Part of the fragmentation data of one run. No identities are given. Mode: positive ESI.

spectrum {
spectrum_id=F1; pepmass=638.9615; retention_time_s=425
117.097,76%
175.139,100%
233.177,25%
}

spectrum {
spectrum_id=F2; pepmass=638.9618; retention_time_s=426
117.097,95%
175.139,100%
233.174,44%
389.255,25%
}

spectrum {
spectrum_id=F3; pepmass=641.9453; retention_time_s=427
117.097,5%
175.136,6%
233.179,4%
389.254,5%
641.940,100%
}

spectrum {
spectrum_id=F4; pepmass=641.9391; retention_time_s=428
117.097,12%
233.177,7%
447.284,6%
640.424,19%
641.940,100%
}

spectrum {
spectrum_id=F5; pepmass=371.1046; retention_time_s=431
73.055,21%
91.063,18%
149.051,13%
167.060,13%
225.044,7%
265.024,5%
267.003,15%
268.982,28%
269.985,5%
281.053,12%
283.034,17%
285.014,100%
286.013,17%
287.011,10%
299.067,42%
300.067,12%
301.067,7%
303.025,13%
355.069,13%
368.425,12%
369.438,5%
}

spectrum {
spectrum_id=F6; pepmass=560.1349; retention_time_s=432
223.068,23%
224.071,14%
225.046,17%
225.067,27%
227.046,16%
228.049,7%
285.012,15%
286.012,10%
287.012,19%
288.008,16%
299.073,13%
300.066,19%
301.065,33%
302.064,13%
303.059,8%
356.075,9%
357.072,33%
358.072,23%
359.070,12%
373.108,8%
560.135,100%
}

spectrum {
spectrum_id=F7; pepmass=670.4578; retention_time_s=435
117.097,7%
175.137,7%
233.178,5%
291.223,2%
447.297,3%
667.460,5%
667.798,5%
668.134,7%
670.458,100%
}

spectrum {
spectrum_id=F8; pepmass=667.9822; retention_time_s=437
81.039,25%
117.096,100%
157.108,20%
175.138,52%
186.132,26%
233.180,41%
255.160,21%
291.218,25%
313.203,20%
331.216,25%
389.247,18%
447.307,23%
563.375,23%
622.027,16%
}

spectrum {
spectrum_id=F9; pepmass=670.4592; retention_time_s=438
117.094,4%
175.139,7%
212.103,3%
229.157,2%
233.181,3%
255.159,3%
331.208,2%
371.240,3%
389.257,3%
429.285,2%
447.295,3%
487.324,2%
603.415,4%
622.028,2%
667.457,5%
667.796,9%
670.461,100%
}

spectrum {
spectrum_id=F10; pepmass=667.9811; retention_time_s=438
117.098,89%
175.138,100%
176.143,21%
229.160,23%
233.180,36%
563.378,21%
}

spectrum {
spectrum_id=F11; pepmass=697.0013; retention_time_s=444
115.084,27%
117.097,100%
175.137,78%
233.177,31%
313.198,38%
}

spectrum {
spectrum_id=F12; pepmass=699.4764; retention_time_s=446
117.095,8%
157.105,1%
175.137,7%
176.141,2%
186.128,3%
233.179,4%
255.162,1%
291.219,2%
311.294,2%
313.198,1%
331.210,2%
389.252,2%
429.282,2%
699.477,100%
}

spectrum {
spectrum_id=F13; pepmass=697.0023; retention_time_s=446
115.081,20%
117.096,100%
118.098,18%
175.137,100%
176.138,17%
233.180,43%
291.218,30%
331.204,27%
447.293,27%
}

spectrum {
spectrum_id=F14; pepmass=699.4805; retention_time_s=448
117.097,6%
175.136,6%
186.128,2%
233.177,4%
255.162,2%
291.220,2%
313.194,1%
331.221,2%
371.243,2%
389.245,2%
505.340,1%
545.365,2%
679.473,1%
699.477,100%
}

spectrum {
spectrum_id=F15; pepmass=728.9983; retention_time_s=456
117.096,12%
175.136,5%
186.127,5%
233.178,5%
244.169,1%
291.222,1%
313.197,2%
371.243,2%
389.256,3%
447.297,2%
487.326,2%
545.363,2%
603.410,1%
727.481,2%
728.999,100%
}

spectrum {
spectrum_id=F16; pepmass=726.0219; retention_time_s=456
117.096,100%
157.111,13%
175.138,67%
176.143,12%
186.129,12%
215.154,17%
233.179,41%
234.178,13%
291.223,16%
313.204,14%
331.216,11%
429.287,17%
}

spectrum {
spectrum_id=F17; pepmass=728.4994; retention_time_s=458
117.096,8%
157.107,2%
175.137,8%
186.128,4%
215.149,1%
233.177,5%
255.159,2%
291.216,1%
313.202,1%
331.210,2%
389.253,2%
447.292,1%
505.331,1%
563.374,2%
621.415,1%
728.499,100%
}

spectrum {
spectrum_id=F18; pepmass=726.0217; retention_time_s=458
99.085,32%
117.095,100%
157.109,16%
175.138,70%
176.141,17%
186.126,41%
233.179,48%
291.217,21%
313.201,37%
331.214,18%
349.263,16%
371.241,18%
389.252,17%
429.284,23%
447.300,29%
487.322,18%
505.344,16%
551.501,26%
552.513,18%
679.463,16%
}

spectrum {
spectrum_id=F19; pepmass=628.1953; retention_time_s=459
73.053,7%
149.049,6%
167.060,10%
223.067,64%
224.068,15%
225.047,31%
267.002,9%
281.054,12%
285.012,50%
286.013,12%
297.085,8%
299.065,58%
300.066,15%
301.062,10%
355.072,100%
356.072,36%
357.070,19%
359.030,26%
360.031,9%
371.103,21%
372.102,8%
429.089,10%
}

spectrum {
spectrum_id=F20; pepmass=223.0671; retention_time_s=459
151.028,11%
169.040,8%
191.005,24%
207.035,44%
209.015,100%
210.016,19%
211.012,11%
}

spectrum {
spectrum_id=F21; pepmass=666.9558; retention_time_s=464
87.049,100%
117.095,21%
136.071,29%
175.139,21%
646.426,25%
664.447,24%
}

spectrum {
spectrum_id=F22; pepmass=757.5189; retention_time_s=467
59.059,1%
99.085,1%
117.096,11%
157.108,3%
175.138,12%
176.140,2%
186.129,3%
195.000,1%
215.149,2%
233.174,4%
291.220,2%
313.201,3%
331.217,2%
344.183,2%
371.246,3%
389.248,4%
429.277,2%
447.295,2%
487.329,2%
545.363,1%
737.504,1%
757.520,100%
}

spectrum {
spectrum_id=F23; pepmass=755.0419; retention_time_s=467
81.037,12%
117.096,100%
157.110,10%
175.138,80%
186.128,12%
215.147,22%
233.179,43%
244.168,14%
291.222,23%
313.202,14%
371.244,18%
389.254,13%
448.303,9%
487.329,13%
505.328,10%
565.523,10%
}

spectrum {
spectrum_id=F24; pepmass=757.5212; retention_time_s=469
117.095,8%
118.099,2%
157.107,2%
175.138,9%
176.138,2%
186.126,3%
195.005,1%
215.146,2%
233.179,4%
291.222,2%
313.198,2%
331.215,1%
332.224,1%
344.183,1%
371.239,2%
389.256,3%
429.282,2%
447.296,2%
505.339,2%
545.368,2%
621.422,1%
757.520,100%
}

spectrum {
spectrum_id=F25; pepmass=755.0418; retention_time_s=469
115.078,13%
117.097,100%
118.100,12%
175.138,81%
186.130,20%
187.132,10%
233.178,48%
234.184,10%
244.169,15%
344.184,18%
371.244,12%
389.255,12%
447.292,18%
621.425,12%
737.515,13%
}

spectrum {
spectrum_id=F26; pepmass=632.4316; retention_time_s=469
91.061,5%
157.124,8%
223.066,20%
224.063,6%
225.047,10%
226.051,5%
227.042,5%
285.011,8%
286.012,9%
287.011,11%
299.063,16%
300.067,11%
301.065,12%
355.072,23%
356.072,36%
357.072,24%
360.031,8%
361.031,5%
371.108,5%
372.108,10%
431.096,5%
632.430,100%
}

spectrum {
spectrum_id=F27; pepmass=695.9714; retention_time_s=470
87.050,100%
175.136,15%
203.130,27%
675.455,23%
675.955,15%
}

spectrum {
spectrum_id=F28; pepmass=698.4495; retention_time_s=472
87.050,19%
203.130,5%
417.252,4%
475.289,4%
649.411,4%
675.452,13%
698.450,100%
}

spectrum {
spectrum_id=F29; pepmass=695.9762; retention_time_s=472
87.049,100%
115.081,37%
157.128,38%
175.135,39%
203.130,56%
359.203,36%
675.940,70%
}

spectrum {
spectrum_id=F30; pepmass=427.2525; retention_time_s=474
164.990,40%
179.004,36%
180.984,34%
182.998,24%
195.000,50%
196.000,26%
196.979,26%
197.014,90%
198.018,25%
198.996,79%
210.994,22%
213.009,87%
214.010,23%
214.990,85%
217.006,23%
229.005,100%
233.000,30%
247.016,37%
265.077,63%
266.078,28%
281.072,40%
427.252,93%
}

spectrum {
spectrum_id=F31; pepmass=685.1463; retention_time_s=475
117.096,100%
175.137,88%
230.119,31%
233.180,82%
313.202,31%
380.246,42%
}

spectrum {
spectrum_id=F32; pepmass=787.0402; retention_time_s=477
59.057,2%
117.097,9%
175.137,8%
186.128,5%
233.177,5%
273.193,2%
291.221,2%
292.222,1%
313.201,3%
389.250,3%
429.290,2%
603.415,1%
785.519,7%
787.044,100%
}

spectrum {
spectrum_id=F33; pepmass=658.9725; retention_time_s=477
99.086,41%
117.099,36%
157.126,100%
215.171,47%
371.241,30%
495.266,61%
551.324,24%
}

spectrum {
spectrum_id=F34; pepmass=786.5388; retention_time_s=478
81.038,1%
115.081,2%
117.096,12%
157.109,3%
175.137,6%
186.127,4%
203.131,1%
215.148,2%
233.179,3%
244.171,1%
255.158,2%
291.215,2%
313.200,2%
331.219,1%
371.246,1%
389.247,1%
447.292,1%
487.313,1%
505.342,1%
563.387,1%
784.559,1%
786.541,100%
}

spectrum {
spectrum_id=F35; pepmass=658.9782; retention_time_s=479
99.086,38%
157.128,100%
215.167,24%
495.268,82%
551.332,73%
}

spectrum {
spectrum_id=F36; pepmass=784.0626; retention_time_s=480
99.084,22%
115.082,27%
117.096,95%
118.102,16%
157.126,18%
175.137,100%
176.141,15%
186.131,27%
233.179,68%
291.224,15%
313.205,23%
371.246,35%
389.248,16%
447.298,18%
505.337,13%
621.421,13%
}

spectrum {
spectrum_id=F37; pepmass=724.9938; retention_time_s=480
87.050,93%
117.098,25%
175.137,19%
203.132,29%
495.269,18%
551.330,39%
663.452,21%
685.430,100%
686.446,43%
704.468,30%
704.971,19%
721.497,20%
}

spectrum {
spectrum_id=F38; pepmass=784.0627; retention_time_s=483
117.096,100%
175.138,40%
186.127,39%
679.464,25%
}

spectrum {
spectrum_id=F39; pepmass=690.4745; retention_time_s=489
157.128,10%
175.137,4%
177.122,4%
255.160,4%
686.806,14%
687.089,3%
687.142,27%
687.477,22%
687.808,14%
688.146,9%
690.473,100%
}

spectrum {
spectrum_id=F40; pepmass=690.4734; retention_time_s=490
99.090,4%
132.108,3%
157.128,9%
215.168,5%
686.806,20%
687.142,25%
687.469,21%
687.809,9%
690.472,100%
}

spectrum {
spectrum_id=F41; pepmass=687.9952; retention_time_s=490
117.098,8%
157.111,7%
175.138,8%
233.185,7%
371.243,6%
685.437,100%
686.130,11%
686.441,68%
}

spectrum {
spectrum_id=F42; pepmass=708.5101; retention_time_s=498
157.126,13%
439.199,10%
440.208,6%
495.268,68%
496.270,20%
551.329,96%
552.333,34%
553.332,5%
607.392,83%
608.395,35%
609.404,8%
663.455,61%
664.459,36%
665.458,10%
704.970,5%
705.469,18%
705.806,18%
706.149,82%
706.411,5%
706.484,100%
706.820,46%
}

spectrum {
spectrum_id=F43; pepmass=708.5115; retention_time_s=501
117.093,6%
157.126,4%
175.138,4%
439.201,7%
495.267,50%
496.271,13%
551.328,63%
552.333,22%
553.338,6%
607.393,71%
608.395,29%
609.396,5%
663.451,46%
664.462,25%
665.482,4%
704.970,21%
705.481,14%
705.808,6%
705.966,7%
706.150,72%
706.487,100%
706.819,53%
}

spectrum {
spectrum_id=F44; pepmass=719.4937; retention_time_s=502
157.128,16%
206.142,5%
215.169,4%
495.267,18%
551.330,21%
607.392,17%
608.394,4%
663.453,15%
664.451,6%
719.493,100%
}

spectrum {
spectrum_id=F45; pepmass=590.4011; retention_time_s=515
310.318,5%
587.554,10%
588.394,8%
588.555,7%
590.403,100%
}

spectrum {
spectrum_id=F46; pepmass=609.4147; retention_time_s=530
117.095,11%
175.136,4%
371.238,2%
545.370,3%
609.413,100%
}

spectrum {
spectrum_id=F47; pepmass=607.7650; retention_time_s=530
87.050,37%
117.096,67%
175.136,64%
216.928,45%
447.291,39%
605.393,84%
605.424,100%
}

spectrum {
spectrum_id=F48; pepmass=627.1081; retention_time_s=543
117.095,9%
175.137,12%
186.131,14%
223.062,15%
225.047,13%
299.061,10%
355.072,20%
372.104,9%
389.264,8%
623.041,9%
624.034,100%
}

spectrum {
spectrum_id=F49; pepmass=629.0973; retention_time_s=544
115.080,3%
117.097,6%
175.137,4%
225.044,3%
233.176,3%
299.064,4%
313.204,4%
351.225,4%
355.079,6%
359.035,4%
389.249,3%
563.373,4%
626.310,3%
629.096,100%
}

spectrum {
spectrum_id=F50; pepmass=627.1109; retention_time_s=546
117.096,46%
175.136,52%
285.014,16%
313.198,25%
355.069,15%
359.031,13%
371.107,13%
447.296,23%
542.009,26%
623.026,20%
624.032,100%
}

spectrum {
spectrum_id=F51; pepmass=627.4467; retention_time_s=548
115.078,17%
117.096,65%
175.132,22%
186.126,19%
233.178,20%
313.197,20%
355.077,37%
356.073,19%
371.243,18%
447.296,18%
525.352,16%
624.037,100%
625.035,26%
625.302,18%
625.536,16%
}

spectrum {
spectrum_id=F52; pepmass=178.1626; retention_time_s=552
134.101,5%
135.105,5%
148.115,13%
149.124,100%
150.127,8%
162.129,5%
178.162,55%
}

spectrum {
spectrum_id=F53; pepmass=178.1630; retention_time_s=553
134.104,6%
148.115,11%
149.125,100%
150.128,9%
178.163,43%
}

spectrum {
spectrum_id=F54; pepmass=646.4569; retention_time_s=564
117.096,100%
175.137,55%
186.128,50%
313.199,29%
389.254,29%
429.288,44%
467.318,31%
496.333,26%
574.398,34%
608.416,28%
611.397,25%
}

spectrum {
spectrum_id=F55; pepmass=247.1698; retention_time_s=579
83.066,3%
107.065,6%
124.092,100%
125.094,6%
148.092,25%
165.117,12%
189.117,3%
}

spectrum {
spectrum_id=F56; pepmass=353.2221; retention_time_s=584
124.092,12%
148.092,56%
164.932,5%
230.144,100%
231.144,12%
295.168,4%
}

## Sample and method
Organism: Staphylococcus aureus
Instrument: maXis
Preparation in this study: Untargeted reversed-phase C18 HRLC-MS/MS on a maXis instrument.
Method: RP-C18 untargeted LC-MS/MS, maXis
Medium: RPMI
Project: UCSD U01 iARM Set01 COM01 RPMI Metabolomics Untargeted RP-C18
